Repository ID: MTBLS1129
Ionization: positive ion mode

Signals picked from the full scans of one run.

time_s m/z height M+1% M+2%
4 176.987 2.7e3 - -
5 249.918 2.7e3 - -
7 229.139 2.5e3 - -
7 167.548 3.6e3 - -
7 231.904 5.6e3 - -
7 239.966 4.0e3 - -
9 255.010 3.8e3 - -
10 272.936 5.2e3 - -
10 273.951 1.3e4 - -
10 145.003 3.8e3 - -
11 144.997 4.1e3 - -
11 236.995 4.5e3 - -
11 279.910 3.7e3 - -
11 249.918 2.4e3 - -
11 218.974 4.6e3 - -
12 325.916 3.3e3 - -
12 126.988 4.3e3 - -
12 339.066 2.7e3 - -
13 272.933 5.4e3 - -
13 279.092 6.7e3 23 -
14 215.092 7.1e3 - -
14 263.928 2.6e3 - -
14 282.903 2.5e3 - -
15 309.936 2.4e3 - -
15 273.955 1.3e4 - -
15 231.904 5.3e3 - -
16 177.948 6.8e3 - -
16 272.936 5.3e3 - -
16 202.013 4.0e3 - -
17 295.118 5.0e3 15 72
17 129.136 1.1e4 9 -
17 167.547 3.6e3 - -
17 305.148 2.5e3 - -
17 112.110 8.2e3 - -
17 146.163 6.9e3 - -
18 171.991 3.2e3 - -
18 274.965 6.3e3 - -
18 126.997 6.2e3 - -
18 168.023 5.5e3 - -
18 369.682 4.2e3 - -
18 186.034 3.9e3 - -
18 230.889 3.7e3 - -
18 275.984 3.5e3 - -
18 172.999 3.2e3 - -
18 309.943 2.5e3 - -
18 257.975 1.4e4 - -
18 82.012 1.4e4 - -
18 169.044 1.2e4 - -
18 239.966 9.8e3 - -
18 146.028 8.4e3 - -
18 242.999 8.0e3 - -
18 109.074 6.2e3 - -
18 178.120 5.7e3 - -
18 126.100 5.6e3 - -
18 323.090 5.6e3 25 -
18 124.039 5.4e3 - -
18 125.036 4.6e3 - -
18 73.530 4.1e3 - -
18 171.098 3.8e3 - -
18 300.074 3.8e3 - -
18 159.557 3.7e3 - -
18 186.634 3.1e3 - -
18 177.570 2.7e3 - -
19 299.041 7.4e3 - -
19 204.131 6.8e3 - -
19 261.157 5.8e3 - -
19 372.261 3.1e3 - -
19 404.997 1.1e4 - -
19 185.113 6.3e3 - -
19 369.120 4.9e3 - -
19 298.186 4.0e3 - -
19 317.051 3.3e3 - -
19 524.997 1.5e4 - -
19 373.044 1.3e4 - -
19 631.114 1.2e4 - -
19 272.943 1.1e4 - -
19 540.973 9.3e3 - -
19 220.932 7.5e3 - -
19 420.972 5.7e3 - -
19 356.907 5.6e3 - -
19 608.962 5.1e3 - -
19 577.010 3.6e3 - -
20 424.896 1.5e4 9 -
20 494.976 1.4e4 - -
20 750.953 1.1e4 - -
20 320.869 1.1e4 - -
20 630.955 1.1e4 - -
20 818.942 1.0e4 - -
20 411.015 1.0e4 - -
20 698.940 9.0e3 - -
20 647.094 8.9e3 - -
20 189.159 8.8e3 - -
20 209.049 8.2e3 - -
20 345.025 8.0e3 - -
20 834.913 7.5e3 - -
20 508.861 7.5e3 - -
20 492.885 7.1e3 - -
20 644.835 6.8e3 - -
20 576.848 6.2e3 - -
20 712.825 6.0e3 - -
20 178.057 5.8e3 - -
20 456.846 5.1e3 - -
20 548.990 5.0e3 - -
20 696.848 4.8e3 - -
20 564.966 4.7e3 - -
20 360.999 4.7e3 - -
20 780.814 4.5e3 - -
20 524.836 3.9e3 - -
20 660.812 3.9e3 - -
20 455.157 3.9e3 - -
20 291.014 3.8e3 - -
20 336.845 3.8e3 - -
20 592.824 3.6e3 - -
20 372.881 3.4e3 - -
20 90.974 1.5e4 - -
20 954.756 1.3e4 - -
20 838.842 1.2e4 - -
20 448.890 1.0e4 - -
20 396.876 9.6e3 - -
20 124.922 8.8e3 - -
20 578.938 8.5e3 - -
20 532.852 7.7e3 - -
20 380.900 7.6e3 - -
20 351.990 6.7e3 - -
20 668.828 6.6e3 - -
20 559.022 6.5e3 - -
20 906.832 6.4e3 - -
20 555.954 5.1e3 - -
20 584.868 5.1e3 - -
20 616.814 5.0e3 - -
20 510.951 4.2e3 - -
20 491.035 4.0e3 - -
20 539.979 3.8e3 - -
20 646.926 3.5e3 - -
20 782.901 3.3e3 - -
20 367.962 2.9e3 - -
20 471.132 2.7e3 - -
20 355.058 1.3e4 - -
20 574.999 9.1e3 - -
20 387.006 8.9e3 - -
20 491.890 7.9e3 - -
20 507.008 6.5e3 - -
21 150.012 1.2e4 - -
21 197.099 1.2e4 - -
21 179.090 8.9e3 - -
21 213.074 7.0e3 - -
21 321.930 5.1e3 - -
21 180.901 1.1e4 - -
21 177.023 8.8e3 - -
21 196.876 6.6e3 - -
21 185.958 6.1e3 - -
21 110.069 1.5e4 - -
21 151.046 1.3e4 - -
21 353.052 1.2e4 - -
21 332.988 9.1e3 - -
21 333.966 4.8e3 - -
21 137.068 4.6e3 - -
21 320.977 4.2e3 - -
21 468.923 4.1e3 - -
21 155.042 4.0e3 - -
21 290.144 4.0e3 - -
21 157.106 3.8e3 - -
21 349.937 3.8e3 - -
21 162.955 3.6e3 - -
21 489.015 2.9e3 - -
21 458.008 2.7e3 - -
22 84.042 1.5e4 - -
22 192.023 1.4e4 - -
22 326.013 1.1e4 - -
22 152.030 1.1e4 - -
22 291.129 1.0e4 - -
22 316.991 7.4e3 - -
22 289.943 6.3e3 - -
22 274.989 6.2e3 - -
22 409.903 3.6e3 - -
22 304.162 3.5e3 - -
22 360.032 3.1e3 - -
22 257.003 1.3e4 - -
22 324.048 4.8e3 - -
22 142.945 3.8e3 - -
22 114.064 9.6e3 - -
22 97.026 5.8e3 - -
22 485.068 4.9e3 - -
22 276.157 4.9e3 - -
22 415.077 4.1e3 - -
22 80.972 3.7e3 - -
22 349.110 3.4e3 - -
22 383.077 2.9e3 - -
22 392.054 2.7e3 - -
22 453.053 2.5e3 - -
22 129.064 1.1e4 - -
22 112.998 9.2e3 - -
22 370.071 8.1e3 - -
22 288.246 6.9e3 - -
22 235.018 6.7e3 - -
22 136.047 5.1e3 - -
22 120.099 4.2e3 - -
22 647.114 3.0e3 - -
22 354.082 2.7e3 - -
22 171.147 2.7e3 - -
